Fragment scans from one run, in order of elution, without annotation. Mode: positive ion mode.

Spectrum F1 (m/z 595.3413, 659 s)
182.9005 464
184.8894 357
200.1028 348
222.1497 446
226.9528 660
243.1185 366
252.8741 366
252.8962 464
253.8719 375
294.9336 375
310.3153 464
320.8568 357
325.0631 384
362.9184 625
405.1822 384
406.9226 357
455.3033 491
474.2170 446
525.2823 999
527.2999 366
527.9215 393
539.6048 366
550.2424 357
550.5891 357
555.4551 643
592.3859 375
593.3198 509
593.6601 500

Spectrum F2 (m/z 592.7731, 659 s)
158.9639 683
173.0786 556
184.8888 531
231.9276 519
254.2823 936
281.3059 544
288.1393 531
303.1010 607
338.3352 645
391.2397 531
444.3118 531
455.3087 999
456.3196 974
456.8318 885
487.9357 506
493.5478 569
510.9453 544
511.0848 544
525.2917 582
525.8339 582
547.2914 556
554.4484 531
554.9393 582
574.4001 506
576.5704 531
589.4277 999
590.4013 923
590.4281 885

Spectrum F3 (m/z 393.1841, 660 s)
158.9612 999
177.0964 314
187.0553 209
226.9515 180
277.9650 256
300.2842 215
324.3248 221
325.0348 238
390.1820 244
391.1990 395

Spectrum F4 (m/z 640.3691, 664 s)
122.1004 909
129.9863 641
131.0913 602
158.9625 538
170.0930 666
214.1199 666
230.9284 692
237.0838 615
255.2466 692
274.1423 589
283.2647 999
284.2686 679
289.0621 525
311.3045 564
352.8925 538
376.7951 525
430.9109 564
485.7881 602
552.2138 525
555.3093 627
569.3147 794
570.3196 833
572.2964 589
591.3065 730
608.8835 717
611.3217 627
620.0718 627
638.3816 564

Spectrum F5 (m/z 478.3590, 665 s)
135.0005 262
149.0239 185
184.9002 209
228.2869 195
232.1276 247
240.8988 200
261.0211 209
283.1748 224
290.1900 166
293.1786 171
312.0988 266
319.2836 176
337.1648 181
410.1566 276
419.2751 276
431.8784 214
433.3147 190
436.9720 214
441.2945 999
441.7650 185
459.2839 181
459.8913 219
462.4983 247
463.3033 185
475.2943 205
475.7984 314
476.2647 181
476.4830 390

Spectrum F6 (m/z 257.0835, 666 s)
142.9337 999
159.0950 875
184.1000 875
187.0577 728
188.0034 770
190.9757 750
218.0311 937
235.8903 833
255.1210 916
255.1501 895
255.1767 853

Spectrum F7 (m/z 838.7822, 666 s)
158.9653 155
175.9539 79
226.9503 999
244.9682 69
280.0688 71
298.9781 73
350.9586 79
362.9273 225
391.1765 71
430.9119 281
432.9252 79
438.5165 71
457.2830 81
498.9034 139
517.7648 74
543.3874 73
566.8863 205
567.9078 78
608.4565 84
634.8840 92
635.4423 78
702.8541 226
712.3468 73
712.6708 83
770.8383 84
787.2294 87
834.5659 71
835.6074 112

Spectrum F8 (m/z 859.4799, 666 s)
158.9624 262
200.9538 257
216.9217 284
226.9520 546
227.9532 251
228.9548 267
266.9769 289
294.9414 306
303.9781 262
313.8836 267
315.1577 235
320.1802 267
424.8720 251
430.9059 240
438.5007 999
439.5084 617
441.2907 600
442.3014 278
554.9061 273
556.7735 240
556.8571 284
583.8770 229
586.8995 229
610.7216 235
650.8417 235
658.4357 251
660.7971 240
682.7361 284

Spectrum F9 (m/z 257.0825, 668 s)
102.0914 649
109.1132 716
155.1769 699
173.1069 649
189.0871 849
255.1549 649
255.1849 999

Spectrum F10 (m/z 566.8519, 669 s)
90.9783 151
149.1092 128
158.9633 614
158.9855 145
159.9732 126
226.8763 123
226.9522 932
265.9624 193
272.1563 134
294.9366 282
362.9243 999
364.9365 137
366.0154 137
430.9128 678
432.9286 137
496.3113 145
498.8936 134
508.3330 156
519.3158 126
522.5654 201
525.4334 134
527.2831 117
552.5659 123
563.3502 251
563.8550 120
564.4883 120
564.6044 165
565.2901 126

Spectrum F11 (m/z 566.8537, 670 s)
122.1061 183
144.0877 153
150.0656 160
158.9644 563
226.2529 171
226.9512 958
240.1427 183
247.0972 153
265.9604 332
267.2731 190
268.3022 186
294.9395 500
295.9408 194
362.9244 999
363.9264 250
430.9120 858
481.3205 168
496.1243 160
506.5600 209
508.5820 153
522.5497 377
524.5343 153
534.3380 157
544.3996 153
550.6768 183
564.3674 227
565.2774 220
565.3275 294

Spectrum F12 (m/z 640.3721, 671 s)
109.0778 398
123.0965 354
129.9773 380
148.0054 354
200.0973 380
214.1172 433
226.9528 972
242.9231 345
265.9600 663
283.2737 999
336.9323 416
357.2050 354
368.3907 371
422.2715 460
470.2213 389
504.9801 416
507.1514 345
515.2820 380
515.9102 407
553.3091 478
569.3121 654
570.3264 522
608.5453 398
621.1283 513
636.3828 389
637.2868 637
637.4423 486
638.6440 345

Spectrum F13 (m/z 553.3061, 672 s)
125.1095 46
127.0446 43
156.0727 40
203.1378 43
235.0538 40
243.1218 43
268.9285 45
283.3357 54
309.1177 43
317.0085 46
340.3684 50
403.3538 42
441.2195 87
464.5338 44
482.2641 59
491.2561 45
494.5610 43
497.2795 999
498.2821 311
499.2836 53
509.5490 43
515.2969 45
543.3879 41
550.6228 150
551.3553 515
551.5056 120
551.5731 45
551.6352 55

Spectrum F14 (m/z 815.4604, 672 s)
135.0052 621
150.1350 702
158.9610 985
226.9534 621
250.1536 742
269.9608 621
270.9768 567
282.9607 594
307.1231 554
320.1591 608
362.9283 958
400.2184 621
430.9103 594
447.9032 769
474.8156 594
497.3087 554
498.8899 918
538.3432 580
540.9116 689
544.8270 580
566.2953 689
617.0533 689
654.6016 891
679.4700 877
680.4352 796
724.8628 594
812.4779 675
813.5374 999

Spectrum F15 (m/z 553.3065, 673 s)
129.9865 55
142.1688 55
162.9645 65
215.0897 60
226.9525 109
282.3181 130
298.3322 54
331.1662 57
420.8802 55
441.2176 91
467.1900 78
469.1907 65
476.2999 54
492.5650 69
497.2817 999
497.4819 53
498.2859 305
499.2843 81
508.5442 76
520.6085 56
539.3273 55
550.3596 61
550.6251 327
551.1697 72
551.2999 68
551.3563 688
551.4708 84
551.4969 57

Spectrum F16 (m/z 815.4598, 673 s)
158.9653 500
175.9541 280
200.9682 256
217.0744 327
226.9489 999
270.0016 291
270.9492 250
271.0016 268
279.1972 297
288.1226 297
292.8780 250
335.2129 315
362.9257 398
363.9240 297
393.3211 339
425.8494 280
432.3628 321
463.2608 244
479.4931 416
514.8533 274
521.8762 268
542.9225 309
607.9125 345
654.5983 327
671.4689 262
811.4593 309
811.5551 285
813.5205 434

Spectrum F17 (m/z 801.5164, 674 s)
136.1151 123
158.9631 593
226.9522 999
227.9528 115
265.9929 123
283.3190 105
323.9735 113
360.2243 120
363.9278 103
383.3680 103
385.2250 128
388.8543 150
430.9162 448
462.8069 103
466.8745 108
494.5808 118
498.7833 110
547.3943 103
550.2101 100
566.8883 210
567.9067 133
692.8359 125
733.4503 108
737.3197 115
761.4638 125
767.0203 108
798.7466 113
799.4716 293

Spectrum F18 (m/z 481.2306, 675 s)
200.1004 285
220.2528 224
228.1070 265
240.2911 229
243.9357 260
317.0833 229
335.0967 183
336.7271 270
338.3834 204
345.9148 219
395.1260 214
407.1843 194
411.2199 199
413.2608 168
441.2974 999
441.3601 204
442.3046 571
462.5078 183
478.2338 285
478.5061 199
479.2409 194
479.3672 229
479.5503 183

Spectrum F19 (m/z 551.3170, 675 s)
122.1007 331
133.0883 286
158.9654 434
171.0577 345
172.9813 294
197.9834 316
199.0910 323
220.0845 382
226.9575 294
232.0947 323
243.9451 301
254.2865 331
270.3275 309
282.3153 338
301.3129 294
338.3431 382
339.2479 286
381.1583 316
441.2389 301
465.2552 294
481.2621 999
492.5500 286
516.5214 294
548.3239 309
548.4010 301
548.5848 492
549.3445 441
549.5854 397

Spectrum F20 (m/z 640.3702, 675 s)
122.0972 465
129.9879 475
149.0242 407
158.9629 533
198.9591 582
226.9548 999
243.9451 543
265.9633 456
271.1559 446
282.3086 436
336.9133 427
340.3741 572
342.3670 446
362.9281 514
371.1571 407
391.2010 533
455.3370 582
457.3266 407
459.9604 446
521.3131 417
569.3091 805
570.3132 456
571.3192 533
574.3516 563
596.5196 543
618.3647 427
638.4893 417
638.6201 427

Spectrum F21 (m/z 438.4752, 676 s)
129.9909 624
135.0004 541
176.1942 596
212.2343 541
215.0529 569
226.9537 652
229.1687 583
230.8196 527
232.9865 790
236.9828 541
237.1390 569
240.2721 624
242.2866 999
244.1280 596
249.0813 527
254.2842 555
254.8748 541
283.0575 541
284.9524 596
297.1024 541
298.9713 527
304.9729 610
321.6848 527
330.6953 596
358.1609 541
368.1957 624
371.1573 555
372.7885 555

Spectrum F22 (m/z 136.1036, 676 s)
70.0497 123
93.0685 150
106.0652 126
107.0694 239
120.0793 135
121.0878 999
122.0904 135

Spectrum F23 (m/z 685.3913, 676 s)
145.9906 57
158.9723 52
162.1220 44
224.8809 44
226.9516 142
271.0854 66
281.0022 53
329.0327 45
336.9236 44
343.9589 44
347.7895 51
349.1938 46
350.1837 44
413.9347 50
415.2384 44
430.9170 46
447.9013 46
529.8665 44
546.4257 50
551.3790 45
598.3328 56
613.3474 48
617.4335 80
629.5632 52
665.4586 59
683.0432 61
683.4346 999
683.5054 64

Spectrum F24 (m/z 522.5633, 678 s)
97.1035 155
181.9464 158
184.8840 148
216.9190 142
226.9510 244
257.0974 161
265.9702 167
267.1789 145
270.2780 195
270.3156 368
320.8665 346
330.8349 266
388.8490 408
439.1924 167
455.3147 167
456.3268 250
457.2834 148
481.2682 170
485.2928 176
486.2625 145
486.7980 170
516.3398 161
519.2715 213
519.3135 189
519.4050 145
519.4839 179
519.5663 501
520.5761 999

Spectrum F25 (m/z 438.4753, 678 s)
57.9903 493
155.0726 582
157.1289 506
158.9627 999
167.1344 936
197.9692 493
214.2574 506
242.2900 569
250.1757 531
258.1036 531
289.8004 443
304.9298 506
319.8957 468
330.9960 544
352.6761 695
354.9745 443
357.1412 544
371.1638 481
382.4333 468
386.7849 481
414.1566 493
430.2714 670
435.3181 582
436.1376 544
436.2196 455

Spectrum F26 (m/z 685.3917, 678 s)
107.9604 55
132.9826 72
158.9627 57
200.9569 57
226.9473 107
239.9146 75
257.0783 63
257.1070 57
259.0188 74
271.0900 62
304.2629 65
312.3134 58
344.0256 79
360.2167 57
362.9248 128
379.9078 55
447.8974 58
463.3164 70
469.3199 65
489.8192 65
596.5188 65
600.2478 62
617.8741 79
620.3798 59
623.8792 61
662.7717 66
682.5615 54
683.4350 999

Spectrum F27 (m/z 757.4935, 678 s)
158.9652 496
179.9654 291
209.1580 369
226.9524 847
227.9474 242
232.2005 363
235.1148 266
242.9263 248
243.8857 309
265.9725 272
266.7464 284
316.1021 248
337.9365 260
350.9590 266
362.9285 666
382.0442 272
385.0921 242
430.9221 357
447.9242 266
507.2859 291
543.0725 272
556.7506 254
587.4208 248
649.4216 278
659.1851 303
725.6238 272
727.9630 327
755.4579 999

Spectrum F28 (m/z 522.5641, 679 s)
108.0805 328
158.9704 261
184.8872 379
216.9252 446
232.1251 282
240.2625 282
252.8810 251
269.3109 231
270.3188 446
271.3235 241
295.7290 231
333.1179 241
371.3459 292
433.2658 236
437.1725 266
444.6524 282
455.3221 528
456.3156 502
458.9580 261
485.7964 282
490.3096 246
503.0731 338
503.3161 379
518.7173 236
519.3153 440
519.3351 318
519.5632 610
520.5786 999

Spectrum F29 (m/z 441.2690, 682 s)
172.1369 41
187.8511 44
231.0983 41
311.1894 41
399.2561 52
437.2266 55
438.2392 76
438.3259 54
438.5049 999
438.7903 59
439.2343 72
439.2938 42
439.5087 749

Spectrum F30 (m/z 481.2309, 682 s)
127.1502 119
129.9889 109
137.1387 117
166.0917 155
174.9315 109
190.0504 136
209.0345 155
255.2218 109
256.2561 106
256.2975 128
262.1191 138
268.3026 128
291.3240 111
349.1889 114
373.2120 119
384.2261 125
390.1744 119
411.2060 119
411.7348 109
433.3399 111
441.2971 999
442.3018 342
449.0527 122
462.4667 111
474.8075 117
478.2046 141
478.8707 125
479.2090 157

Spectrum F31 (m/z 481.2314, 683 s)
123.1141 251
214.1143 264
217.1095 264
226.9478 251
235.2673 251
248.1369 354
278.9710 232
287.1605 438
311.2030 258
316.1656 251
354.9065 277
357.1562 251
414.2496 232
441.2998 999
442.3071 773
443.3224 264
446.0334 226
463.4662 238
476.4386 251
478.2865 361
479.2819 303
479.5582 277

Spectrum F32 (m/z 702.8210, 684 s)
156.9991 79
158.9639 202
173.0779 97
226.9523 999
227.9481 127
265.9658 88
271.0955 77
284.2005 98
286.8133 91
294.9354 132
302.2282 82
334.9541 73
358.2100 95
362.9284 302
401.9321 129
430.9131 713
431.9194 109
470.3378 75
475.2969 84
498.9015 247
564.8469 75
566.8907 205
567.8779 120
568.8648 73
699.4757 170
700.4002 193
700.5865 173
700.6892 80

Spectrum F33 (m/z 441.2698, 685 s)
109.1023 43
133.0876 53
135.0069 46
158.9608 46
175.9586 47
204.9791 46
205.1131 66
214.1252 40
218.1245 48
229.0596 47
236.9850 42
275.1074 46
315.1613 46
325.2271 42
325.9811 43
335.3500 44
375.2427 43
403.8480 66
406.2270 62
438.2365 135
438.5014 999
438.7737 41
439.0155 48
439.2439 48
439.3385 48
439.3741 48
439.4484 45
439.5057 592

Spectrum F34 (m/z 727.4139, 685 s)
158.9659 390
226.9539 309
227.9645 317
239.1252 349
252.8760 325
253.8869 333
270.9743 325
321.8551 341
362.9187 333
391.9039 479
417.9056 325
456.8391 585
498.9190 439
514.9098 512
524.8135 325
592.8163 366
657.3725 512
659.2897 406
660.4643 398
661.4669 325
661.9086 341
663.4250 325
681.3984 325
685.4333 617
686.4354 999
686.5145 317
710.3065 366
723.4718 349

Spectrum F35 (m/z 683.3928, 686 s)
107.9701 727
129.9857 662
150.1281 610
158.9699 571
164.1087 597
226.9492 999
243.9536 843
265.9669 765
271.0753 779
275.2195 493
311.2995 636
321.1194 649
346.7863 532
360.0370 649
476.9399 532
480.9729 675
503.3596 636
543.9741 506
548.8912 662
573.8611 636
587.8564 688
592.6284 597
602.2889 558
613.3295 934
614.3427 675
663.4442 571
679.6579 532
680.4831 532

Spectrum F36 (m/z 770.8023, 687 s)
125.1065 134
129.9879 112
158.9639 340
197.9792 107
222.1870 185
226.9503 999
259.1262 119
324.3262 109
362.9276 208
430.9161 365
439.1731 119
455.3125 112
469.9283 228
497.9583 112
498.8932 325
524.2493 124
566.8890 180
592.7834 112
634.8719 246
635.9626 112
650.4628 122
701.3914 155
702.4733 107
702.8818 183
751.5137 112
766.5212 109
767.6661 112
768.5242 134

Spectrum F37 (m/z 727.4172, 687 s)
150.1271 349
208.9438 333
221.9353 420
226.9472 888
233.1706 388
235.1988 380
254.1623 341
265.9703 396
287.2129 380
315.1809 333
320.8607 404
321.8759 341
379.9055 412
409.2722 372
442.2772 365
455.3083 555
476.3143 365
481.9729 372
568.4677 380
592.8202 555
641.3842 531
654.9370 341
658.3639 341
659.3600 349
685.4332 999
686.4362 832
725.2872 396
725.6785 420

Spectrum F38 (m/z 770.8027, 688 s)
158.9667 129
172.1124 68
226.9510 999
227.9561 79
228.9540 76
233.1769 76
252.8825 74
253.1420 71
265.9635 76
294.9338 76
295.9429 66
322.2727 73
357.1546 65
362.9226 196
427.1007 70
430.9140 192
432.9045 65
494.5807 95
497.2486 65
498.8919 91
503.3245 84
566.8876 204
631.8120 71
634.8776 561
702.8610 260
703.8870 78
766.5317 65
768.4778 71

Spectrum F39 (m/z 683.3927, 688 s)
132.9819 422
163.1187 455
226.9484 999
250.2469 655
252.8761 455
264.2321 455
304.1435 555
304.9701 555
305.0013 488
320.8702 433
326.9518 533
334.1591 544
430.9507 533
447.8953 455
453.5270 488
457.4983 466
464.9005 655
517.2286 522
544.4250 788
583.3110 422
596.3702 555
602.2944 488
613.3370 621
641.5839 488
680.7747 577
681.3843 666
681.4862 544
681.6577 566

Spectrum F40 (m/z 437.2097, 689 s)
135.0069 385
158.9646 344
173.0746 393
184.8888 360
185.8872 246
186.8939 336
214.2533 327
252.8878 500
277.2939 303
294.1826 385
300.9646 467
304.8904 319
363.9756 303
367.0803 311
369.2645 368
371.1571 311
372.1679 246
373.1870 319
375.1965 418
388.8388 278
398.3002 418
406.2190 377
407.0577 393
434.2870 999
435.1794 336
435.2124 631
435.2892 483
435.3380 303

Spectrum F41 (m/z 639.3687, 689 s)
122.1000 703
129.9882 647
158.9613 943
188.0683 858
191.1044 633
217.0442 746
226.9495 929
227.9705 619
236.2412 675
241.0060 647
243.9469 830
283.2650 717
296.9059 619
301.2146 633
308.8891 605
339.1654 577
378.8984 605
397.1135 647
430.9157 619
489.0291 591
569.3152 999
570.3185 605
570.5822 774
573.0282 591
575.5224 647
626.8826 703
635.1210 929
637.4676 886

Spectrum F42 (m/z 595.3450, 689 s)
132.9889 272
158.9671 202
163.1061 210
175.0859 250
188.0765 241
199.0941 228
216.1304 184
226.9506 999
254.2842 184
269.3061 228
283.2542 197
284.3102 232
320.8694 403
321.2234 193
326.8620 215
336.3347 188
362.9298 390
377.9422 188
391.0415 210
456.8434 184
462.9762 202
501.8838 245
525.2841 653
526.2885 526
547.2598 197
548.2909 228
548.6171 193
550.6260 241

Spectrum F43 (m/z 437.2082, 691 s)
126.0366 711
149.0621 530
184.8900 651
199.1515 711
201.7804 711
242.2758 500
303.8901 530
304.9665 651
320.8701 530
353.1191 530
368.9467 787
371.1652 999
378.1314 878
390.3291 696
391.8167 530
395.3701 620
399.2376 666
400.2602 636
402.2654 681
406.2225 756
406.7241 590
434.2772 500
434.7141 818
435.2203 726
435.2939 605

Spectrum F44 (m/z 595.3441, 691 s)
158.9656 337
166.1496 242
226.9522 703
232.0963 231
254.2837 266
256.2608 242
265.9646 296
282.3056 284
294.9415 266
320.8617 319
324.9576 278
343.0795 248
362.9265 473
388.8595 361
405.1363 236
425.3011 301
428.1953 272
469.2509 225
492.5441 236
523.2837 231
525.2841 999
547.2674 384
565.4071 266
570.7285 278
592.3673 231
592.8663 266
593.3900 290
593.5643 278

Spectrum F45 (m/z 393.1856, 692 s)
132.1476 684
158.9618 906
159.0068 648
167.1024 980
189.0844 814
199.0024 684
226.9503 999
241.8372 648
270.2827 851
349.1768 777
352.9054 722
390.2223 703
390.2616 777
390.3756 684
391.1983 758
391.2569 648

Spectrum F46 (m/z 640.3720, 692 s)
122.0966 345
124.9173 495
135.0019 389
158.9685 522
174.0337 345
187.0567 522
215.0837 345
226.9550 442
230.9906 486
265.9568 415
283.2685 424
284.2725 407
298.0206 380
305.1571 495
311.3036 451
321.1298 407
336.3082 345
371.1631 451
387.2912 398
401.9323 442
498.8820 477
505.5628 433
554.3124 495
569.3150 999
570.3140 584
574.3483 389
638.2200 804
638.6043 362

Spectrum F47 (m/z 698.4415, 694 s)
158.9629 248
225.9219 91
226.9501 999
227.0003 102
227.9535 90
259.1227 79
294.8647 80
294.9431 93
311.2905 153
312.2901 75
362.9203 128
430.9088 163
431.9252 86
441.2561 95
447.9237 73
460.9259 82
498.8965 91
562.5090 141
566.8890 170
566.9639 131
567.8812 75
623.8847 75
630.5433 80
630.5782 73
638.8458 95
651.5741 75
696.4657 99
696.6476 124

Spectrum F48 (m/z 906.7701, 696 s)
158.9619 113
161.0586 82
186.0835 80
226.9507 999
256.9649 94
270.9735 82
297.9828 82
333.9583 89
347.2124 90
362.9246 179
385.9061 99
430.9163 137
433.1297 87
469.9263 114
490.3665 84
492.2380 106
494.5645 193
498.8964 220
566.8822 138
634.8779 282
636.8908 84
702.8512 268
770.8429 155
771.8506 167
772.8428 109
903.5339 195
903.5748 299
904.5622 234

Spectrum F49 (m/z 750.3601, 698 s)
141.0189 75
158.9214 140
226.8826 209
332.0577 65
362.8154 72
494.4285 65
494.4639 73
498.1609 75
544.2346 78
548.8165 72
624.5951 72
654.1183 79
680.7225 71
683.2419 91
693.1472 79
695.1346 82
709.1722 999
710.1765 623
710.2761 90
711.1729 585
712.1715 288
713.1771 85
746.6265 151
747.2521 72
747.6310 208
748.4305 71
748.6243 75
748.6697 71

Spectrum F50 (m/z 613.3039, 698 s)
90.9513 633
123.0536 466
134.9723 788
147.0266 466
149.0019 544
201.9820 577
226.8961 510
238.8342 500
250.1837 522
266.9213 500
282.2278 477
284.2342 510
344.8732 533
354.9681 955
371.0021 477
407.8792 677
422.0572 544
447.7822 921
520.8182 488
544.3971 477
584.2234 544
609.4781 500
610.0113 999
610.3504 510
611.1653 722
611.3290 566
611.4004 488
611.7396 910

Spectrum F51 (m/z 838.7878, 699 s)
158.8711 155
216.9603 54
224.8104 46
226.8203 999
294.7620 81
327.0336 48
338.9813 50
354.6789 49
362.7192 261
429.7539 46
430.6653 176
432.6720 47
537.6094 71
566.5626 156
566.6773 45
588.7930 47
634.5160 129
665.0631 45
672.0926 46
690.8542 47
700.0040 50
702.4556 191
708.4938 46
770.4131 76
771.0443 99
772.0429 58
773.0340 51
781.2646 60

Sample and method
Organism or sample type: Cyanobacteria
Acquired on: maXis
Preparation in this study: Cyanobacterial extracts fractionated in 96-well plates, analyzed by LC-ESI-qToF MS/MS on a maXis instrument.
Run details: method: LC-ESI-qToF MS/MS, maXis
Title: Cyanobacteria
MassIVE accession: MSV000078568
